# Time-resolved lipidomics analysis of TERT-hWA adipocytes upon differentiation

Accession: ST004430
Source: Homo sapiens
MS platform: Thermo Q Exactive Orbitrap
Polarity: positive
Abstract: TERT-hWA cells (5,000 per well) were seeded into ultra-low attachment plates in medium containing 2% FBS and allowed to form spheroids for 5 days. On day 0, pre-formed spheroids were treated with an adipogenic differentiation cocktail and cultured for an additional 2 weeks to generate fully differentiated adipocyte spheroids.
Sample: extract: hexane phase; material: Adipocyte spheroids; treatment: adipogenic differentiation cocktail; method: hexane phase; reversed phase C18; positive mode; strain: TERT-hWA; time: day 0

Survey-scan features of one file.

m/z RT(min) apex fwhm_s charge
281.1363 12.52 4.1e4 123 -
279.1801 12.52 3.9e4 32 -
694.5624 12.56 1.9e5 13 1
553.4603 12.56 1.5e5 16 1
545.4575 12.56 1.3e5 13 -
577.5391 12.56 1.2e5 16 -
391.1076 12.56 6.1e4 120 -
408.9181 12.56 5.1e4 129 -
325.1995 12.56 4.2e4 118 -
394.3017 12.60 6.9e4 131 -
797.5126 12.60 5.9e4 11 -
792.5572 12.60 5.5e4 19 -
742.7624 12.60 3.7e4 24 -
376.0604 12.65 8.3e4 497 -
415.1859 12.65 4.0e4 118 -
397.1837 12.65 3.8e4 16 -
551.5520 12.69 5.8e4 11 -
369.1889 12.69 4.8e4 118 -
329.2301 12.69 4.4e4 83 -
339.1418 12.74 4.8e4 112 -
295.1156 12.74 4.2e4 45 -
343.1732 12.74 4.0e4 32 -
427.2459 12.74 3.8e4 24 -
480.1583 12.74 3.8e4 27 -
1032.7736 12.74 3.5e4 43 -
450.3581 12.78 5.0e4 112 -
367.1732 12.78 4.1e4 35 -
335.1747 12.78 3.6e4 35 -
529.4624 12.83 2.0e5 13 -
678.5280 12.83 1.9e5 13 1
299.2580 12.83 1.3e5 16 -
597.4864 12.83 1.3e5 11 -
1000.8176 12.83 1.3e5 13 1
346.3330 12.83 9.3e4 13 -
654.5474 12.83 8.4e4 11 -
625.5081 12.83 7.7e4 13 -
740.6408 12.83 6.1e4 13 -
341.1575 12.83 6.0e4 118 -
448.2915 12.83 5.7e4 316 -
759.5347 12.83 5.7e4 13 -
299.1469 12.83 5.6e4 126 -
733.5383 12.87 8.1e4 16 -
373.1396 12.87 4.5e4 115 -
283.2257 12.87 4.0e4 96 -
312.2528 12.87 4.0e4 104 -
383.1688 12.87 3.7e4 37 -
297.1686 12.87 3.4e4 13 -
360.3111 12.87 3.2e4 13 -
311.1469 12.91 8.5e4 126 -
286.2016 12.91 4.2e4 51 -
381.1890 12.91 3.9e4 53 -
283.1753 12.91 3.3e4 16 -
488.5036 12.96 8.9e4 24 -
820.5878 13.00 6.6e4 27 -
306.1914 13.00 4.4e4 123 -
286.2742 13.00 4.2e4 13 -
271.1895 13.00 3.9e4 27 -
378.3582 13.05 5.5e4 297 -
776.8063 13.05 5.5e4 59 -
277.1422 13.05 4.0e4 51 -
284.9935 13.05 3.7e4 24 -
548.6608 13.09 1.8e5 16 -
601.4716 13.09 6.4e4 35 -
495.8343 13.09 6.4e4 134 -
402.3583 13.09 5.7e4 198 -
427.8473 13.09 5.1e4 58 -
265.1801 13.09 4.8e4 109 -
1079.9763 13.14 1.6e5 11 -
1083.9296 13.14 1.6e5 16 -
436.8710 13.14 1.6e5 723 -
618.5449 13.14 1.2e5 19 -
750.5596 13.14 1.1e5 56 -
938.7797 13.14 9.4e4 13 -
886.7695 13.14 9.2e4 70 -
619.5506 13.14 8.5e4 13 -
456.2305 13.14 7.7e4 534 -
702.5367 13.14 7.1e4 136 -
470.8125 13.14 7.0e4 689 -
582.8617 13.14 6.7e4 19 -
257.0997 13.14 6.2e4 29 -
295.2268 13.14 6.2e4 198 -
350.2177 13.14 6.2e4 321 -
479.3941 13.14 5.9e4 19 -
326.2541 13.14 5.2e4 29 -
389.3465 13.14 5.0e4 417 -
399.2505 13.14 4.9e4 99 -
330.1701 13.14 4.8e4 123 -
253.2162 13.14 4.0e4 48 -
604.5639 13.18 1.7e5 16 -
623.5027 13.18 1.5e5 27 1
781.5173 13.18 1.5e5 16 -
393.2888 13.18 1.4e5 16 -
406.2807 13.18 1.4e5 305 -
776.5611 13.18 1.2e5 11 -
465.3773 13.18 1.1e5 48 -
328.3577 13.18 1.1e5 1299 -
540.4795 13.18 8.8e4 16 -
1099.9028 13.18 8.4e4 16 -
448.3499 13.18 7.8e4 35 -
787.8423 13.18 6.6e4 462 -
763.5532 13.18 6.3e4 24 -
276.1193 13.18 5.5e4 59 -
421.8888 13.18 5.2e4 64 -
294.2638 13.18 5.2e4 11 -
631.8102 13.18 4.9e4 16 -
943.7366 13.22 1.7e5 32 1
786.2534 13.22 1.2e5 11 -
635.8807 13.22 7.6e4 24 -
1032.7724 13.22 5.5e4 22 -
590.3976 13.27 7.8e4 372 -
723.5144 13.27 6.8e4 19 -
332.9159 13.27 6.3e4 631 -
261.1311 13.27 5.4e4 35 -
272.2586 13.27 5.2e4 24 -
417.3776 13.27 4.7e4 72 -
727.4695 13.31 9.9e4 11 -
722.5149 13.31 6.8e4 13 -
285.2425 13.31 3.7e4 21 -
600.4680 13.36 1.9e5 32 -
594.5098 13.36 1.6e5 14 -
622.5419 13.36 9.4e4 11 -
562.8182 13.36 5.6e4 142 -
316.2122 13.36 4.8e4 62 -
541.4496 13.36 3.9e4 22 -
717.4508 13.40 1.8e5 14 -
718.4524 13.40 1.4e5 11 -
627.2385 13.40 5.1e4 62 -
739.4335 13.45 1.6e5 14 -
766.5787 13.45 1.3e5 16 -
652.6726 13.49 1.6e5 16 -
659.5008 13.49 1.5e5 13 -
759.4755 13.49 1.2e5 13 -
596.6093 13.49 8.8e4 16 -
304.2123 13.49 4.7e4 56 -
332.9994 13.49 4.5e4 123 -
767.6191 13.54 4.8e4 22 -
306.1914 13.54 4.6e4 43 -
693.8379 13.54 4.2e4 62 -
316.1756 13.54 4.1e4 54 -
633.4862 13.58 1.1e5 16 -
683.5024 13.58 9.3e4 13 -
415.1865 13.58 4.5e4 35 -
553.1991 13.63 4.5e4 72 -
339.2886 13.63 4.4e4 16 -
322.2229 13.63 4.3e4 43 -
325.1997 13.67 4.4e4 48 -
253.2163 13.67 4.3e4 16 -
320.2436 13.67 4.1e4 51 -
420.9686 13.67 3.5e4 27 -
583.4497 13.72 8.5e4 16 -
778.5775 13.72 7.6e4 13 -
783.5335 13.72 7.5e4 19 -
283.1903 13.72 4.0e4 123 -
586.5413 13.76 8.5e4 11 -
385.1540 13.81 5.5e4 203 -
309.1677 13.81 4.1e4 48 -
710.5183 13.85 5.3e4 91 -
373.1398 13.85 3.8e4 24 -
575.3168 13.90 1.1e5 13 -
672.7784 13.90 4.5e4 27 -
674.7750 13.90 4.3e4 27 -
295.1157 13.90 4.1e4 59 -
283.1156 13.94 4.4e4 53 -
420.2603 13.94 4.2e4 43 -
668.5964 13.98 1.5e5 21 1
682.4879 13.98 4.4e4 32 -
309.2839 13.98 4.0e4 27 -
305.2451 13.98 3.7e4 21 -
646.6148 14.03 9.2e4 27 -
335.1749 14.03 4.9e4 67 -
352.9838 14.03 3.8e4 24 -
427.2462 14.03 3.6e4 45 -
312.2530 14.03 3.5e4 24 -
297.1314 14.07 4.0e4 35 -
397.1839 14.07 3.9e4 24 -
539.3865 14.12 1.8e5 13 -
804.5939 14.12 1.3e5 13 1
797.6278 14.12 1.3e5 21 1
792.6720 14.12 1.1e5 27 1
781.5176 14.12 9.2e4 11 -
776.5630 14.12 8.2e4 11 -
352.2337 14.12 4.1e4 102 -
277.1423 14.12 3.8e4 48 -
541.4513 14.12 3.7e4 24 -
429.3197 14.16 4.6e4 27 -
326.2543 14.16 3.6e4 13 -
669.5438 14.21 6.3e4 13 -
664.5885 14.21 6.2e4 11 -
771.6117 14.21 5.2e4 11 -
327.3819 14.21 4.7e4 51 -
766.6571 14.21 4.1e4 13 -
381.1890 14.25 4.7e4 64 -
276.1810 14.25 4.4e4 19 -
455.3142 14.25 3.9e4 51 -
792.5582 14.29 6.8e4 11 -
783.5323 14.34 1.3e5 11 1
286.2744 14.34 4.3e4 27 -
260.1941 14.34 4.2e4 13 -
616.5656 14.38 1.2e5 16 -
620.5976 14.38 1.1e5 11 -
642.5817 14.38 1.0e5 16 -
594.5817 14.38 1.0e5 13 -
799.5075 14.38 8.7e4 11 -
544.8935 14.38 4.8e4 27 -
513.3721 14.38 4.2e4 67 -
698.7918 14.38 4.2e4 35 -
393.2886 14.43 8.9e4 21 -
648.5357 14.43 8.5e4 11 -
271.0332 14.43 7.6e4 430 -
399.1786 14.43 6.9e4 572 -
479.3945 14.43 6.1e4 24 -
751.5644 14.43 5.9e4 46 -
702.5371 14.43 5.6e4 158 -
687.4405 14.43 5.6e4 19 -
1032.7742 14.43 5.4e4 123 -
276.1195 14.43 5.1e4 67 -
364.2337 14.43 4.8e4 211 -
582.8631 14.43 4.6e4 59 -
332.2799 14.47 9.2e4 1168 -
288.2173 14.47 6.5e4 353 -
366.2642 14.47 5.0e4 64 -
470.2457 14.47 4.6e4 19 -
304.2123 14.47 4.5e4 16 -
296.2435 14.47 4.4e4 43 -
421.8888 14.47 4.4e4 29 -
420.2596 14.47 4.3e4 13 -
488.9561 14.47 4.0e4 43 -
448.3507 14.47 3.8e4 56 -
544.4737 14.52 1.9e5 13 -
565.4041 14.52 1.0e5 11 -
572.5042 14.52 8.2e4 11 -
682.4885 14.52 5.0e4 43 -
538.8007 14.52 5.0e4 171 -
736.5438 14.52 4.8e4 46 -
845.8010 14.52 4.1e4 75 -
332.9994 14.52 4.0e4 27 -
276.1809 14.52 4.0e4 22 -
409.2723 14.56 6.4e4 160 -
300.2171 14.56 6.0e4 582 -
538.1644 14.56 5.6e4 99 -
258.2067 14.56 4.3e4 32 -
674.7761 14.56 4.2e4 19 -
656.5965 14.61 8.0e4 11 -
299.2584 14.61 4.1e4 61 -
889.5175 14.65 1.3e5 11 -
784.6454 14.65 8.9e4 11 -
420.9686 14.65 4.0e4 35 -
328.3214 14.65 3.7e4 35 -
851.5610 14.70 1.6e5 13 1
309.2838 14.70 4.1e4 83 -
268.1547 14.74 5.7e4 300 -
286.2016 14.74 4.5e4 78 -
792.5930 14.79 1.7e5 13 1
319.2847 14.83 4.5e4 38 -
468.8906 14.88 5.5e4 366 -
476.9055 14.88 4.5e4 155 -
462.1474 14.92 5.5e4 166 -
322.2229 14.92 4.3e4 51 -
283.1755 14.92 4.0e4 70 -
563.8218 14.92 4.0e4 54 -
255.1212 14.92 3.6e4 24 -
801.3068 14.97 7.4e4 11 -
293.2101 14.97 4.1e4 46 -
800.3056 15.01 8.3e4 13 -
470.2463 15.01 4.4e4 21 -
300.2538 15.01 4.0e4 29 -
253.2164 15.01 3.9e4 29 -
640.5885 15.06 1.8e5 16 1
694.7194 15.06 7.5e4 11 -
631.5552 15.06 6.5e4 16 -
359.2544 15.10 4.1e4 24 -
393.2886 15.14 4.3e4 29 -
327.3820 15.14 4.2e4 69 -
888.7668 15.14 3.8e4 16 -
619.5283 15.19 1.7e5 16 1
614.5729 15.19 7.9e4 11 -
316.2123 15.19 4.6e4 171 -
635.5037 15.23 4.3e4 13 -
849.5465 15.28 1.9e5 11 1
367.2273 15.28 1.6e5 16 -
950.6673 15.28 1.1e5 13 -
686.5855 15.28 8.2e4 11 -
252.2173 15.28 6.0e4 222 -
274.1714 15.28 4.4e4 45 -
630.8058 15.28 4.4e4 43 -
351.1784 15.28 3.8e4 45 -
562.5209 15.32 1.5e5 16 -
772.6461 15.32 8.8e4 11 -
927.5918 15.32 6.9e4 11 -
489.3949 15.32 6.2e4 11 -
355.2820 15.32 4.3e4 72 -
421.8891 15.32 4.0e4 27 -
954.7563 15.32 3.8e4 19 -
366.2643 15.37 4.7e4 21 -
593.4342 15.41 1.5e5 13 -
600.5364 15.41 7.3e4 11 -
529.4625 15.41 5.8e4 19 -
305.2452 15.41 4.8e4 29 -
905.6099 15.41 4.2e4 13 -
286.2017 15.41 4.1e4 40 -
439.8725 15.41 4.0e4 29 -
258.2068 15.46 4.0e4 45 -
855.8297 15.46 3.5e4 21 -
322.2229 15.50 4.0e4 32 -
383.1691 15.54 4.4e4 75 -
799.6438 15.54 4.2e4 19 -
799.5075 15.59 1.4e5 16 1
806.6104 15.59 6.6e4 13 -
429.3195 15.63 5.0e4 96 -
269.0746 15.68 5.7e4 427 -
489.8769 15.68 4.1e4 32 -
606.7881 15.68 4.0e4 29 -
283.1757 15.68 3.8e4 24 -
604.6033 15.72 6.9e4 11 -
660.5702 15.72 5.6e4 11 -
384.3479 15.72 4.3e4 24 -
278.1317 15.72 3.9e4 59 -
640.8350 15.72 3.9e4 67 -
672.6231 15.77 6.1e4 16 -
513.3719 15.77 4.2e4 19 -
276.2175 15.77 3.9e4 21 -
286.2745 15.77 3.9e4 40 -
271.2272 15.77 3.8e4 21 -
489.3948 15.81 1.2e5 16 -
490.4016 15.81 8.5e4 13 -
506.4213 15.81 5.9e4 13 -
650.6426 15.81 4.9e4 11 -
255.1212 15.81 3.6e4 21 -
635.8805 15.85 4.9e4 168 -
826.6570 15.90 1.7e5 13 1
819.5553 15.90 1.0e5 13 -
481.3323 15.94 1.7e5 16 -
789.5803 15.94 1.2e5 13 1
768.6511 15.94 1.0e5 11 -
310.2231 15.94 5.1e4 249 -
260.1941 15.94 4.5e4 128 -
316.1755 15.94 4.4e4 158 -
344.0353 15.94 4.1e4 24 -
276.1810 15.94 4.1e4 45 -
320.2437 15.94 4.1e4 35 -
888.7665 15.94 3.9e4 32 -
926.6673 15.99 6.1e4 11 -
293.1365 15.99 4.6e4 107 -
336.2383 15.99 3.8e4 21 -
272.2225 16.03 5.2e4 326 -
399.2501 16.03 4.4e4 96 -
381.3414 16.03 4.2e4 35 -
806.6097 16.08 1.2e5 13 1
295.1157 16.08 5.4e4 147 -
272.2588 16.08 5.0e4 211 -
305.2521 16.08 4.5e4 13 -
289.1415 16.08 3.8e4 19 -
408.9179 16.12 5.4e4 179 -
470.2467 16.12 4.6e4 59 -
606.7881 16.12 4.0e4 27 -
672.7782 16.21 4.7e4 24 -
582.8637 16.21 4.0e4 32 -
353.1941 16.21 3.6e4 21 -
834.6413 16.25 1.6e5 13 1
839.5961 16.25 1.2e5 13 -
646.6125 16.25 6.2e4 11 -
300.1138 16.25 3.8e4 21 -
421.8891 16.30 4.9e4 142 -
803.5447 16.30 3.9e4 64 -
658.6120 16.34 2.0e5 16 1
636.6303 16.34 1.4e5 13 1
431.2385 16.34 5.2e4 160 -
541.4515 16.34 4.7e4 64 -
310.2010 16.34 4.0e4 21 -
536.8790 16.34 3.9e4 19 -
889.5751 16.39 9.0e4 11 -
393.2877 16.39 4.4e4 19 -
309.2837 16.39 4.0e4 21 -
685.5180 16.43 1.4e5 19 1
692.6200 16.43 1.2e5 19 1
884.6201 16.43 1.1e5 11 1
545.4577 16.48 6.4e4 16 -
943.5863 16.48 6.3e4 11 -
613.1842 16.48 4.6e4 93 -
688.5220 16.52 3.8e4 32 -
647.5594 16.57 1.4e5 13 -
409.2726 16.57 5.8e4 59 -
283.1157 16.57 5.5e4 152 -
455.3143 16.57 5.1e4 144 -
628.1938 16.57 4.5e4 40 -
271.2272 16.57 4.4e4 35 -
341.1945 16.57 4.4e4 38 -
448.3508 16.57 4.1e4 19 -
495.8346 16.61 4.9e4 203 -
304.2124 16.61 4.3e4 171 -
399.2505 16.61 4.2e4 37 -
289.1414 16.61 4.2e4 21 -
320.2436 16.61 4.0e4 30 -
322.2956 16.61 3.9e4 13 -
375.2145 16.61 3.8e4 16 -
337.1627 16.61 3.7e4 27 -
300.2540 16.61 3.6e4 30 -
439.8726 16.66 4.7e4 19 -
538.1648 16.66 4.2e4 56 -
350.2179 16.70 4.4e4 21 -
